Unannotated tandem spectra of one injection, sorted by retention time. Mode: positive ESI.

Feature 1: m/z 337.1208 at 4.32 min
91.0540  25; 105.0295  29; 107.0525  24; 110.0717  46; 139.0739  27; 149.0943  26; 156.0769  72; 157.0868  26; 165.1142  26; 177.0869  28; 179.1062  23; 181.0648  23; 186.1216  25; 191.1134  25; 209.1623  24; 211.0942  100; 212.0994  28; 219.2010  24; 224.1240  28; 227.0447  24; 239.1749  23; 243.1334  26; 250.0587  25; 264.1075  28; 273.1441  28; 279.1643  23; 282.0755  26; 293.0536  39; 296.1936  24; 302.0603  23; 314.0475  25; 319.1859  30; 331.2250  27; 335.1521  34; 335.1799  47; 335.2155  40

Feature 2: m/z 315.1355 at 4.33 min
91.0557  6; 105.0325  46; 107.0505  29; 124.0836  6; 125.0934  7; 129.8434  6; 133.0632  12; 139.0762  6; 141.0872  14; 143.0792  7; 149.0589  100; 153.1272  8; 156.1139  8; 158.1177  7; 173.0224  7; 184.0360  6; 185.1237  7; 187.0614  6; 189.0464  9; 190.1087  7; 191.1134  7; 191.1546  8; 199.1091  8; 204.0437  8; 219.0892  6; 237.0792  6; 241.0914  9; 256.1226  6; 257.2535  6; 261.1044  7; 267.1212  7; 273.1539  8; 277.2110  8; 287.1272  8; 296.1183  7; 313.1426  7

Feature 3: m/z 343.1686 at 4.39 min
105.0331  54; 105.0703  6; 109.1010  6; 114.0914  6; 117.0700  6; 133.1082  6; 136.0515  6; 143.1077  6; 153.0868  7; 155.1055  11; 163.0755  100; 164.0792  11; 171.1027  6; 175.1500  6; 191.0611  7; 191.0969  7; 199.0950  7; 199.1343  5; 200.1317  5; 209.9682  6; 211.1351  10; 221.1571  6; 231.1730  6; 233.0673  5; 242.0680  6; 247.1648  6; 249.1916  6; 265.1772  6; 271.1693  6; 286.1273  6; 291.1980  8; 293.2120  13; 311.2157  8; 325.2009  7; 328.2534  6; 341.2682  6

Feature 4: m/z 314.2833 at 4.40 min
97.1012  9; 105.0337  45; 118.0781  9; 121.1098  9; 124.1168  8; 125.0978  8; 131.0857  9; 133.1013  8; 135.1161  8; 138.1024  8; 139.0761  14; 139.1082  11; 149.0597  100; 150.0624  8; 151.1479  8; 153.0902  11; 157.0838  8; 163.1071  8; 168.1093  9; 169.0896  8; 179.1434  9; 191.0611  8; 224.1328  8; 229.2069  8; 237.1250  11; 248.2281  9; 249.2512  8; 250.2504  9; 272.9960  8; 277.1768  9; 278.2465  35; 279.2542  13; 280.2516  8; 295.1916  14; 295.2341  8; 299.1884  11

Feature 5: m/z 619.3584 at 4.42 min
91.0521  23; 107.0792  24; 108.0546  21; 143.0850  22; 151.0762  21; 155.1043  22; 164.0606  23; 177.1106  41; 203.0509  47; 204.9962  21; 205.0560  23; 209.1565  24; 221.1393  28; 237.2138  21; 245.0600  21; 255.2280  36; 274.2459  21; 278.0490  24; 293.1773  30; 303.1913  21; 313.1319  25; 337.1065  23; 351.2207  23; 365.1030  89; 382.2253  21; 391.1950  25; 407.1803  23; 428.1510  21; 437.1713  23; 457.2771  100; 458.2789  55; 486.2668  21; 491.2958  35; 503.0712  23; 616.8158  28; 617.3303  77

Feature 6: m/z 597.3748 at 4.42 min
101.0595  4; 117.0712  5; 135.1207  7; 137.1390  5; 138.1351  4; 141.0953  5; 163.0594  12; 163.1476  4; 183.1738  4; 193.1183  5; 195.1226  5; 196.2435  4; 220.2207  4; 221.1127  4; 236.9842  5; 237.2202  7; 238.2255  5; 255.2310  100; 255.8807  5; 256.2360  19; 265.1229  4; 267.1535  5; 273.1571  4; 273.2440  8; 309.1790  5; 318.6661  4; 320.1836  4; 324.6572  4; 349.2090  5; 396.2174  5; 427.7314  5; 434.1043  5; 457.2823  4; 577.5264  4; 594.3389  5; 595.3485  8

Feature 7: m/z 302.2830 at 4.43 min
94.0668  3; 95.0842  3; 105.0345  4; 113.0594  3; 113.0806  3; 117.0024  3; 134.0412  3; 134.1056  3; 165.1652  3; 169.8617  3; 183.1757  6; 184.1789  5; 189.0928  3; 200.0219  3; 200.2001  7; 202.2016  4; 208.1455  3; 221.1896  3; 236.1524  3; 236.2366  13; 237.2353  4; 238.2470  3; 239.1440  4; 245.1465  3; 246.2255  3; 247.1711  3; 248.2304  5; 249.2153  7; 264.2311  3; 266.2484  100; 266.3124  3; 267.2507  21; 278.1280  3; 284.2581  5; 285.2816  3; 300.0591  3

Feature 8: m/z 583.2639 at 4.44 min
102.0654  45; 105.0658  45; 124.0791  100; 125.0956  45; 128.0641  52; 133.1013  46; 137.0622  43; 141.1166  46; 147.0859  45; 168.1118  57; 177.1133  70; 181.0700  41; 183.1280  50; 221.1333  43; 243.1581  46; 249.1469  43; 253.0799  50; 261.1121  55; 265.1812  48; 267.1544  57; 276.1491  43; 300.1935  46; 301.8356  43; 321.1877  48; 325.0227  54; 337.1022  45; 341.1740  46; 365.1332  43; 382.1515  48; 419.1677  43; 453.2180  45; 523.2073  80; 563.3933  66; 581.2101  57; 581.3162  59; 581.3702  86

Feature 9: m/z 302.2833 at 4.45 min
93.0571  3; 98.0617  3; 101.0574  3; 105.0335  3; 105.0702  3; 106.0622  3; 109.0635  3; 109.0988  3; 112.0721  3; 133.0990  6; 146.0964  3; 147.0256  3; 181.0887  3; 183.1750  7; 184.1765  3; 190.0701  3; 191.1435  5; 196.0486  3; 203.1442  3; 219.0890  5; 223.2139  3; 225.1371  3; 225.1566  3; 227.1464  3; 236.1370  3; 236.2361  11; 237.2384  4; 249.2226  5; 250.2221  3; 261.1170  3; 264.2344  10; 266.2477  100; 267.2510  28; 268.2576  3; 277.1148  3; 284.2560  8

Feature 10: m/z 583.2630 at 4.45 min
95.0471  89; 102.0694  53; 105.0356  49; 113.0975  47; 124.0769  60; 128.0618  89; 129.0750  51; 130.0700  51; 134.0734  49; 143.0822  49; 143.1029  58; 144.0702  49; 146.0927  58; 159.0491  58; 168.1041  51; 177.1106  78; 183.1065  51; 193.1169  51; 199.1237  69; 205.0901  49; 266.2508  51; 283.7609  58; 289.1656  82; 354.2581  49; 365.1319  53; 367.2224  49; 371.2073  49; 402.1684  51; 412.2231  53; 441.7020  49; 487.2801  51; 510.2725  49; 523.2094  67; 562.6194  62; 581.2426  53; 581.3220  100

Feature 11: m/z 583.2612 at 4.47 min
91.0567  34; 104.0556  34; 114.0552  46; 117.0699  36; 121.0414  34; 133.0756  45; 143.0839  34; 143.1100  40; 155.0993  37; 157.1066  37; 161.0993  57; 168.1040  34; 190.1167  40; 192.0738  34; 199.1286  36; 201.1275  60; 204.0975  36; 222.9377  39; 223.0983  34; 231.1254  34; 263.1613  43; 265.1325  37; 267.1566  42; 278.1849  36; 365.1378  39; 370.2616  40; 375.7299  40; 397.2271  46; 415.2240  39; 443.1866  40; 503.3029  36; 523.2132  79; 549.3233  40; 580.3453  76; 581.2304  39; 581.3581  100

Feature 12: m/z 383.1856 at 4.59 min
102.9512  25; 105.0723  24; 105.9506  28; 129.0720  22; 135.0792  25; 164.1091  28; 185.1112  28; 186.0891  24; 198.0164  22; 203.1046  25; 205.0874  29; 223.1012  31; 233.1159  25; 235.0842  31; 261.0787  22; 263.1252  35; 267.1218  28; 288.1085  31; 301.1590  35; 311.1807  24; 316.7383  24; 322.1578  24; 323.0954  27; 323.1457  100; 323.1865  46; 329.2016  26; 334.0173  28; 345.2520  22; 347.2166  42; 351.1790  25; 360.2376  29; 361.2157  26; 369.2296  26; 372.1966  27; 376.1660  25; 380.2467  24

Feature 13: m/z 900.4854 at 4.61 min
101.0595  18; 111.0456  30; 113.0594  24; 125.0578  22; 149.0953  18; 155.0697  100; 173.0800  29; 217.1059  35; 247.0867  16; 261.1378  18; 265.1585  17; 389.1793  20; 390.2169  16; 421.2464  16; 433.2075  23; 435.2236  16; 451.2183  35; 490.5072  16; 503.2318  16; 600.9390  17; 601.2534  25; 649.3070  66; 650.3113  18; 701.2200  18; 718.0956  17; 720.9117  19; 753.0872  17; 755.3693  21; 756.3756  24; 760.3290  19; 762.4084  17; 777.3608  18; 853.8166  16; 865.3853  24; 866.3998  19; 883.4213  40

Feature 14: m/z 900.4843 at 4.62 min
91.0560  28; 95.0452  27; 105.0733  45; 109.0630  27; 111.0431  26; 117.0713  27; 145.0960  43; 155.0692  93; 156.0697  30; 173.0793  48; 185.1382  26; 201.1145  29; 216.0886  31; 217.1037  100; 229.0504  26; 255.0735  28; 263.1743  29; 357.1983  31; 359.2305  28; 389.1832  39; 433.0735  28; 433.2101  51; 463.1860  27; 479.3029  27; 529.9660  37; 550.3214  27; 561.2593  33; 590.7950  28; 633.8354  29; 649.3056  29; 671.3331  28; 696.3423  28; 777.3450  30; 791.2810  29; 793.8112  37; 816.8098  29

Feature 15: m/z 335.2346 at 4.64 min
74.9127  20; 107.0443  20; 108.0568  21; 116.9982  20; 119.0872  21; 127.1135  23; 142.1105  20; 149.0595  100; 149.0967  23; 150.0635  23; 151.0652  44; 155.0054  21; 155.1440  22; 156.1065  22; 158.9991  24; 169.1241  20; 197.1332  21; 203.1245  22; 209.0186  21; 211.0892  20; 217.0749  21; 223.0656  20; 238.1673  20; 272.0880  24; 280.2351  26; 287.1104  23; 290.1371  21; 290.2285  21; 296.2278  26; 300.9245  22; 315.1443  27; 317.2021  31; 319.2266  23; 330.8127  21; 333.1635  21; 333.2003  90

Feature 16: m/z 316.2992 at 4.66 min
105.0336  20; 106.0357  4; 113.0933  4; 119.0785  4; 126.0962  4; 143.1101  7; 149.0597  100; 150.0623  11; 151.1505  4; 153.0952  5; 155.1042  10; 164.1193  5; 165.0912  6; 184.0280  4; 188.1290  6; 195.1033  4; 208.0567  4; 214.2205  6; 215.0407  4; 220.1411  4; 223.0802  4; 233.1888  4; 241.0791  4; 249.2325  5; 250.2492  8; 251.2466  8; 265.2202  5; 275.0897  5; 278.2511  15; 280.2632  50; 281.2665  15; 282.1156  5; 282.2711  5; 298.1748  5; 298.2748  18; 299.2746  6

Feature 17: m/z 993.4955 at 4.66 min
95.0879  89; 117.0692  77; 125.0618  71; 128.0665  69; 133.1037  71; 147.0739  66; 151.0698  69; 162.1156  74; 179.1009  69; 194.1020  66; 198.0836  66; 203.0055  71; 211.1079  74; 217.1100  80; 221.0744  83; 223.1071  63; 243.0838  66; 247.1681  63; 273.1474  71; 277.1514  71; 300.6762  80; 323.1597  83; 329.0862  69; 349.2129  71; 355.0035  69; 359.2269  66; 514.2512  77; 540.0013  77; 543.2476  100; 564.2955  71; 649.3207  74; 742.3982  69; 759.3379  71; 764.4801  71; 809.4111  74; 905.4066  94

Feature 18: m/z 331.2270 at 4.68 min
97.0999  4; 105.0323  10; 108.0877  4; 125.0957  15; 126.1006  4; 127.0513  3; 127.0760  4; 127.1096  4; 135.0782  5; 139.1184  4; 143.1034  8; 149.0595  100; 150.0641  6; 151.0959  4; 153.0923  3; 157.0915  3; 163.1197  4; 171.1010  74; 172.1044  13; 181.1236  4; 189.1135  35; 190.1152  6; 193.1197  4; 242.0865  3; 251.1982  5; 277.2177  5; 279.1984  26; 280.2026  5; 295.1894  8; 295.2238  3; 297.2081  4; 297.2381  4; 299.0543  4; 311.2185  4; 313.2003  3; 317.1997  4

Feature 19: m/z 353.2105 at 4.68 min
107.0864  34; 115.0534  31; 121.1049  42; 131.0812  37; 135.0807  21; 137.1297  31; 141.0883  42; 156.0617  34; 167.1058  55; 175.0264  34; 182.1929  35; 191.0859  34; 195.1004  35; 199.1511  31; 211.0154  42; 215.1835  31; 225.1087  32; 235.1380  24; 249.2167  35; 253.1115  37; 257.0749  34; 268.1588  35; 273.1834  61; 274.1933  31; 295.1472  34; 296.1592  32; 301.1815  42; 305.1923  34; 315.1301  37; 320.7140  37; 334.2392  21; 337.1963  65; 351.1515  34; 351.2121  100

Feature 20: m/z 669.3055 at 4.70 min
105.0352  47; 105.0670  47; 117.0706  76; 137.0621  69; 145.1020  51; 147.1148  47; 151.1283  47; 167.0795  49; 169.1027  100; 207.1426  49; 211.1424  47; 222.1207  51; 227.1387  71; 252.8110  53; 261.1363  57; 271.1299  47; 298.1986  49; 301.1450  61; 305.8491  49; 314.1918  49; 316.2867  47; 334.9481  59; 355.1868  47; 360.1769  49; 361.1852  47; 365.1213  47; 366.2476  47; 393.2268  53; 408.2146  51; 428.0151  49; 429.1826  51; 455.6552  55; 460.9206  51; 490.5291  61; 575.0775  51; 656.3634  49

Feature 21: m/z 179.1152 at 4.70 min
85.9386  48; 91.0558  40; 93.0667  48; 105.0334  44; 105.0682  44; 113.0615  48; 115.0505  54; 118.0791  50; 119.0480  44; 119.0806  48; 121.0983  44; 123.0448  100; 123.0689  44; 124.0467  48; 125.0489  44; 129.0244  40; 131.0879  44; 133.0164  46; 134.0665  40; 144.0917  46; 147.0292  35; 149.0917  40; 150.0718  42; 151.1137  58; 161.0950  73; 161.1297  42; 162.0975  69; 166.0557  58; 177.0683  46

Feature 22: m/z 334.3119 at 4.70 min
105.0341  24; 149.0609  100; 150.0623  17; 159.1143  14; 174.0622  7; 189.1584  8; 195.1198  7; 215.0522  9; 219.1332  7; 221.1067  7; 225.2206  8; 228.2085  9; 239.2455  7; 247.2430  8; 251.2261  7; 256.1733  7; 263.2452  14; 279.2364  11; 280.1999  7; 280.2615  7; 283.1014  9; 291.1911  8; 295.1847  10; 298.2729  6; 311.0558  8; 313.2077  8; 316.2834  35; 317.2776  9

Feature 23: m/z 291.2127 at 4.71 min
97.9928  1; 99.0427  2; 105.0662  1; 106.0837  2; 107.0874  4; 110.0688  1; 111.0798  1; 119.0841  2; 121.1026  1; 128.0639  1; 135.1160  1; 137.0575  1; 151.0770  1; 163.0739  1; 165.1269  1; 167.0924  2; 172.1211  1; 175.1526  1; 179.1727  2; 200.0837  1; 203.1453  1; 209.1507  2; 217.1216  2; 219.1155  2; 242.2442  1; 245.1915  2; 249.1224  2; 250.1717  1; 252.1349  1; 268.1456  2; 271.2818  2; 273.2018  2; 275.1740  1; 288.2871  19; 289.1813  2; 289.2921  100

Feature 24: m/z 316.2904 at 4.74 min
93.0571  12; 105.0338  42; 106.0324  6; 113.0975  7; 124.0747  6; 131.0857  7; 148.8443  7; 148.9704  10; 149.0600  100; 150.0630  19; 161.0616  7; 165.1065  8; 165.1295  7; 171.1001  7; 176.0749  8; 176.9995  7; 183.0635  6; 183.1066  7; 191.0996  7; 208.7972  7; 225.0805  9; 226.1019  8; 238.2563  6; 239.1072  7; 259.0713  9; 261.2489  6; 263.1227  7; 265.1780  7; 280.2619  40; 281.2652  13; 283.0848  8; 297.8727  8; 298.2721  7; 299.0509  7; 301.9220  9; 307.1267  8

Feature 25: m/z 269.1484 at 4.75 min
109.1032  21; 115.1089  19; 120.9059  19; 127.1119  26; 133.1082  21; 135.1115  22; 137.0576  21; 143.1077  20; 145.0984  20; 149.1331  20; 150.0987  22; 151.0795  19; 152.1127  20; 155.0722  23; 163.0715  20; 167.0771  20; 177.1239  20; 185.0461  22; 193.1667  21; 207.1771  20; 209.1163  23; 217.0778  20; 219.1421  23; 224.1716  24; 229.0716  25; 233.1907  26; 234.1005  20; 236.2350  22; 237.1129  25; 242.0773  23; 242.1484  23; 247.0936  25; 250.0713  23; 255.1212  24; 267.1215  21; 267.1560  100

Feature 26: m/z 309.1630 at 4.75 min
103.0562  21; 107.0481  77; 117.0734  19; 119.0478  20; 128.0629  19; 133.1036  19; 137.0561  23; 147.0446  24; 149.0603  32; 150.0597  19; 159.0768  19; 161.0589  45; 162.0670  100; 170.1126  24; 178.0753  29; 179.0864  38; 185.0941  32; 189.0650  26; 191.1085  30; 203.0706  23; 216.1087  48; 229.0820  43; 235.0765  43; 239.0826  20; 240.1137  20; 249.1249  26; 251.1194  21; 255.1029  29; 267.0974  20; 269.1295  29; 269.1594  20; 277.1258  57; 289.1738  21; 291.1950  56; 307.1559  38; 307.1868  48

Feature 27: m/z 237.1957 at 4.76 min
80.1058  8; 98.0677  6; 105.0338  33; 107.0853  7; 117.0691  7; 151.1064  6; 153.0903  8; 163.0751  100; 164.0745  23; 176.0538  8; 178.9998  7; 179.0956  7; 187.0314  7; 195.1477  7; 201.1174  7; 201.1569  7; 203.1443  7; 217.1232  7; 219.1068  6; 219.1568  6; 220.1382  6

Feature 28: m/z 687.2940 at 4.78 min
92.0586  59; 105.0680  62; 116.0666  65; 117.0713  57; 144.0799  54; 145.0625  59; 151.1138  73; 157.0993  57; 221.1231  59; 230.1714  59; 243.1892  54; 248.1445  54; 255.0895  62; 273.0497  62; 337.2007  62; 342.1814  59; 344.1302  68; 350.1983  57; 363.2442  65; 374.1941  65; 376.7409  59; 382.2061  57; 511.0772  100; 525.6449  59; 533.8046  73; 534.7789  59; 547.2753  73; 565.3399  62; 589.1870  59; 600.0332  59; 607.1899  59; 654.3770  62; 669.3514  68; 673.8964  84; 682.2635  59; 685.3417  70

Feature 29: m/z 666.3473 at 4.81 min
105.0663  8; 106.0366  10; 111.0437  28; 111.0830  8; 127.0725  16; 129.0540  8; 131.0835  30; 133.1083  9; 149.0951  13; 155.0703  74; 173.0813  13; 173.1080  9; 175.0795  9; 217.1064  13; 227.1423  12; 255.1816  10; 287.1591  12; 305.1781  9; 337.1682  9; 348.2006  9; 349.1981  12; 355.2134  14; 389.1804  10; 411.2391  9; 467.2291  22; 487.2894  10; 491.8473  9; 493.8955  9; 527.2545  16; 528.2444  10; 587.2724  16; 620.7733  9; 649.3034  100; 650.3105  58; 662.3664  10; 663.3665  15

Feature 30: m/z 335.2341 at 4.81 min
105.0357  24; 110.0585  30; 129.0562  20; 147.9772  25; 149.0587  99; 150.0617  38; 150.1328  23; 163.1096  19; 169.0000  21; 215.1428  22; 218.1250  20; 221.1484  19; 222.0778  24; 232.1970  23; 240.1199  23; 253.0611  24; 257.0814  21; 257.9780  23; 261.1559  19; 266.9101  29; 279.2274  15; 282.2392  23; 287.2182  19; 288.2286  19; 289.1321  20; 289.2353  23; 305.2029  20; 311.2140  19; 316.2766  63; 317.2057  21; 319.1422  19; 323.7087  25; 333.1712  19; 333.2059  100

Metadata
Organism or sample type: Homo sapiens
Instrument: maXis
Preparation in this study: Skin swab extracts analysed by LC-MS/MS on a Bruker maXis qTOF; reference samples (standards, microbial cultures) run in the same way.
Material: skin swab
Data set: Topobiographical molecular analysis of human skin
